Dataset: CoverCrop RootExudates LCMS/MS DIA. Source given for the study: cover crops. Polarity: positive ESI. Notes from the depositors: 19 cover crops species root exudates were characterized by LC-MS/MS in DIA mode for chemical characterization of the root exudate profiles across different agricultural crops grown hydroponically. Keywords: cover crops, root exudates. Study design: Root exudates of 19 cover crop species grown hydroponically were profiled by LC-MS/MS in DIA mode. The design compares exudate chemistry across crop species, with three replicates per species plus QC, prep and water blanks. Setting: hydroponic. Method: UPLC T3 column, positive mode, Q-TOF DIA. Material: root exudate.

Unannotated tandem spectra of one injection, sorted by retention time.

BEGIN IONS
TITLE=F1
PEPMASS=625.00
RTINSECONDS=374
607.3300 5
461.1425 12
433.2780 5
382.1344 5
381.1312 26
330.1398 7
329.1364 44
270.0849 18
269.0812 100
254.0570 17
253.0500 15
237.0557 16
226.0626 10
213.0917 13
197.0600 7
118.0416 6
112.1123 5
91.0545 7
END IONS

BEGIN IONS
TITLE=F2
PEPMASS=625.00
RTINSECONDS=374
619.4395 4
607.3303 4
461.1421 9
381.1313 11
330.1402 4
329.1363 23
270.0849 18
269.2476 4
269.0816 100
254.0572 18
253.0501 15
237.0555 16
226.0628 10
213.0915 13
197.0601 8
118.0416 6
112.1122 5
91.0545 4
END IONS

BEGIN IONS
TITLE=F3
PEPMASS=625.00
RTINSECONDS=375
619.4398 4
607.3302 5
461.1422 10
381.1312 4
329.1363 12
291.0638 4
270.0848 18
269.0815 100
254.0574 18
253.0498 15
238.1596 4
237.0555 16
226.0627 11
213.0916 14
198.0665 4
197.0595 7
118.0412 5
112.1125 5
END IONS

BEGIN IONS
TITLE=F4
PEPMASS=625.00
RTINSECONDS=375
619.4404 3
607.3307 8
563.3043 3
461.1418 13
329.1362 6
270.0847 17
269.0814 100
265.1079 5
254.0573 17
253.0499 14
238.1594 6
237.0554 16
226.0628 10
213.0915 13
207.0654 4
197.0603 7
118.0419 6
112.1126 5
END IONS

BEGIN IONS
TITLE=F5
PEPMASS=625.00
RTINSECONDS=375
607.3301 15
563.3041 5
462.1463 4
461.1423 20
270.0848 16
269.0813 100
265.1079 8
254.0574 16
253.0503 14
238.1592 9
237.0558 15
226.0629 9
213.0915 12
207.0661 6
197.0598 7
149.0235 5
118.0416 5
112.1124 7
END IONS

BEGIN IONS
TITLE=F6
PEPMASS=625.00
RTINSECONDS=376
608.3338 9
607.3300 29
563.3041 11
461.1422 37
292.1887 9
270.0851 17
269.0812 100
265.1082 17
254.0575 16
253.0505 13
238.1590 13
237.0560 15
226.0634 10
213.0920 12
207.0663 12
152.1072 17
149.0234 9
112.1125 11
END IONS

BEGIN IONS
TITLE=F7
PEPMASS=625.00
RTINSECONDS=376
607.3311 61
574.3246 20
563.3049 26
554.2230 17
485.1781 22
477.3041 18
461.1423 76
292.1889 44
269.0812 100
265.1079 38
254.0578 16
238.1591 19
207.0661 28
152.1073 89
149.0235 22
124.1124 38
112.1127 26
100.1127 15
END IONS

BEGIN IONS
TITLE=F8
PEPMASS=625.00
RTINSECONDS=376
607.3296 33
574.3248 19
563.3052 17
485.1787 38
477.3044 14
461.1422 43
457.3669 14
329.1365 14
292.1885 54
269.0816 29
265.1075 21
207.0655 19
152.1071 100
149.0239 16
124.1124 43
112.1121 20
107.0856 15
100.1122 15
END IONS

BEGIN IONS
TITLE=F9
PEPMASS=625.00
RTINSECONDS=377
607.3306 17
574.3239 14
571.1786 16
486.1820 13
485.1787 57
461.1423 26
457.3670 16
427.2303 15
329.1360 13
292.1888 55
265.1077 14
207.0660 13
152.1073 100
149.0234 13
124.1124 42
112.1127 16
107.0858 15
100.1125 15
END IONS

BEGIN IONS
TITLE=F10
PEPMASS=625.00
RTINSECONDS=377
571.1795 28
486.1825 21
485.1784 84
477.3036 13
461.1424 20
457.3680 14
427.2302 29
329.1362 16
292.1889 52
281.1162 14
265.1080 12
207.0658 14
152.1076 100
149.0242 14
124.1123 40
112.1124 15
107.0857 14
100.1123 17
END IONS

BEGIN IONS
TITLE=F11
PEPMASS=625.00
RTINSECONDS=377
571.1787 35
486.1818 23
485.1789 100
477.3036 14
461.1430 18
427.2303 41
353.2292 11
329.1369 18
292.1886 37
281.1157 17
207.0657 15
152.1072 65
149.0234 16
124.1124 28
112.1126 18
107.0860 12
100.1127 11
91.0545 11
END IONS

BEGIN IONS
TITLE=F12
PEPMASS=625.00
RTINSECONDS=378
571.1783 38
486.1813 22
485.1781 100
477.3027 16
461.1416 18
427.2299 46
353.2288 19
329.1360 16
315.2038 13
292.1883 22
281.1147 20
261.1106 12
207.0648 18
152.1073 43
149.0233 19
124.1127 18
112.1122 22
91.0548 13
END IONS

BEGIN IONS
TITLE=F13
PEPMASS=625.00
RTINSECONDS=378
571.1782 44
486.1819 21
485.1786 100
477.3029 26
461.1424 23
432.3106 19
427.2293 57
397.1261 19
361.2849 18
353.2285 35
315.2041 28
281.1145 23
265.1075 20
261.1104 23
207.0655 32
152.1074 31
149.0235 36
112.1122 30
END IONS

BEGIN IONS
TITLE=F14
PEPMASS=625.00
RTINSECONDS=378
607.3306 41
571.1777 60
485.1786 100
477.3024 54
461.1424 42
453.1165 40
432.3109 65
427.2295 71
397.1265 48
369.1948 39
361.2851 52
353.2289 74
315.2043 55
265.1077 51
261.1112 54
207.0656 68
149.0235 78
112.1122 62
END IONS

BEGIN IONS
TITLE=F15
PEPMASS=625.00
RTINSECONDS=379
607.3302 61
571.1791 43
485.1783 41
477.3028 63
453.1161 48
432.3103 100
418.3305 43
401.2150 58
397.1262 47
369.1959 44
361.2849 72
353.2293 84
315.2047 46
265.1081 52
261.1112 48
207.0658 75
149.0233 78
112.1122 65
END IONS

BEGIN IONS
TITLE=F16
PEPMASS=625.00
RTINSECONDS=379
607.3287 70
571.1793 36
477.3035 53
453.1169 34
432.3113 100
418.3312 71
401.2146 44
369.1951 46
361.2856 86
353.2298 96
299.0928 57
284.0679 69
279.0940 39
265.1079 46
207.0651 58
149.0235 64
112.1126 61
84.9602 35
END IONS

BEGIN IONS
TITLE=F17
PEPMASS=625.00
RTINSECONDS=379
607.3289 51
571.1769 22
521.3288 27
477.3031 37
432.3101 57
418.3317 67
369.1939 39
361.2851 60
353.2294 99
299.0915 84
284.0679 100
279.0934 22
265.1066 33
207.0657 37
201.0470 23
149.0237 47
112.1124 40
84.9599 23
END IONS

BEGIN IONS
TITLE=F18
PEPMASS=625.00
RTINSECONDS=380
607.3296 32
521.3298 15
493.1693 15
477.3031 23
432.3101 20
418.3313 35
375.2128 15
369.1950 31
361.2852 25
353.2287 80
299.0917 76
285.0727 17
284.0682 100
279.0946 15
265.1076 22
207.0655 22
149.0238 23
112.1122 23
END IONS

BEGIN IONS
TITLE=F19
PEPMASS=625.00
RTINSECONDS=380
607.3307 23
596.3384 12
521.3286 12
493.1689 25
477.3036 16
418.3309 18
416.3152 16
369.1953 26
354.2324 13
353.2294 67
299.0917 78
285.0715 17
284.0683 100
279.0937 13
265.1071 20
207.0658 20
149.0239 29
112.1121 18
END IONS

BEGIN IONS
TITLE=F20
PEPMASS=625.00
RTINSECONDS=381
607.3289 23
521.3277 13
493.1684 42
477.3031 15
416.3149 19
395.0730 14
369.1945 22
353.2290 56
300.0940 13
299.0917 80
285.0722 16
284.0681 100
279.0938 11
265.1075 27
207.0655 32
149.0236 65
121.0286 21
112.1121 19
END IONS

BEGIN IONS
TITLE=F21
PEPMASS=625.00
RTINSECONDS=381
607.3297 14
493.1682 40
477.3027 9
417.0559 13
416.3156 12
411.0391 8
396.0771 9
395.0737 51
369.1950 8
353.2291 23
299.0919 40
284.0685 49
265.1079 21
207.0658 38
204.9812 9
149.0236 100
121.0288 34
112.1124 13
END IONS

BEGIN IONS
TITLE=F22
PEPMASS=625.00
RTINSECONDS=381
607.3284 7
494.1711 6
493.1682 29
417.0560 10
411.0393 8
396.0768 16
395.0735 84
353.2301 7
299.0913 12
284.0685 16
265.1075 15
229.0486 7
207.0654 37
204.9811 8
150.0273 8
149.0234 100
121.0287 36
112.1123 7
END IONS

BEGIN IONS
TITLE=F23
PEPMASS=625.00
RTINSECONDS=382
607.3297 4
493.1682 19
444.1635 5
417.0557 8
411.0392 8
396.0775 20
395.0737 100
355.0809 5
299.0926 4
284.0687 5
265.1079 10
229.0486 5
207.0657 33
204.9811 6
150.0270 8
149.0236 96
121.0286 34
112.1124 5
END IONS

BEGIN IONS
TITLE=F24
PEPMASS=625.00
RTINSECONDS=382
493.1681 15
417.0551 7
411.0392 7
396.0770 19
395.2744 4
395.0737 100
355.0819 5
352.9971 4
297.0397 4
265.1074 8
229.0480 4
207.0655 30
204.9810 6
151.0324 6
150.0268 7
149.0235 89
121.0287 33
112.1125 4
END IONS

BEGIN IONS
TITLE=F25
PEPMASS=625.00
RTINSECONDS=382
607.3295 4
493.1684 13
417.0558 7
411.0394 7
396.0768 18
395.0734 100
355.0814 5
353.2285 5
297.0396 4
265.1077 8
229.0481 4
207.0656 29
204.9811 6
151.0325 12
150.0271 8
149.0234 89
121.0286 33
112.1120 4
END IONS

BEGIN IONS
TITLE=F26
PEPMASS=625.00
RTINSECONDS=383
607.3303 8
493.1692 15
417.0558 11
411.0397 8
396.0779 17
395.0741 88
355.0823 5
353.2299 13
265.1078 9
233.1120 5
229.0489 5
207.0656 31
204.9811 7
151.0328 23
150.0273 8
149.0236 100
121.0288 35
112.1124 7
END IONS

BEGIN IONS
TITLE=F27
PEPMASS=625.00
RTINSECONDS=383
607.3301 16
521.3289 8
493.1692 21
455.2257 21
417.0555 12
411.0406 8
396.0775 10
395.0739 59
369.1948 8
353.2295 21
265.1078 13
233.1120 9
207.0653 31
204.9809 8
151.0327 41
149.0235 100
121.0288 35
112.1123 13
END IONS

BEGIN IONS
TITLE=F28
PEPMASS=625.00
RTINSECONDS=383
607.3290 29
521.3305 16
493.1689 43
456.2282 23
455.2255 100
395.0738 29
353.2308 26
279.0940 15
265.1075 21
230.1180 21
222.1274 15
207.0655 34
201.0466 15
151.0330 59
149.0238 94
148.0401 19
121.0291 31
112.1121 23
END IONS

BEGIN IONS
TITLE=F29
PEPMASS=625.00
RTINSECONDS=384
607.3303 16
521.3301 10
493.1681 33
456.2274 22
455.2247 100
279.0942 8
267.1200 12
265.1078 16
236.1442 10
230.1179 20
211.0939 11
207.0652 14
151.0328 21
149.0236 31
148.0393 16
135.0805 9
112.1124 11
84.9600 8
END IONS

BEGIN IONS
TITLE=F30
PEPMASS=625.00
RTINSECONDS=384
607.3303 9
494.1727 8
493.1683 39
471.1929 8
456.2291 22
455.2251 100
267.1202 12
265.1081 16
236.1438 8
230.1177 18
211.0944 11
207.0660 10
171.1023 8
151.0341 8
149.0238 17
148.0398 15
135.0809 8
112.1124 9
END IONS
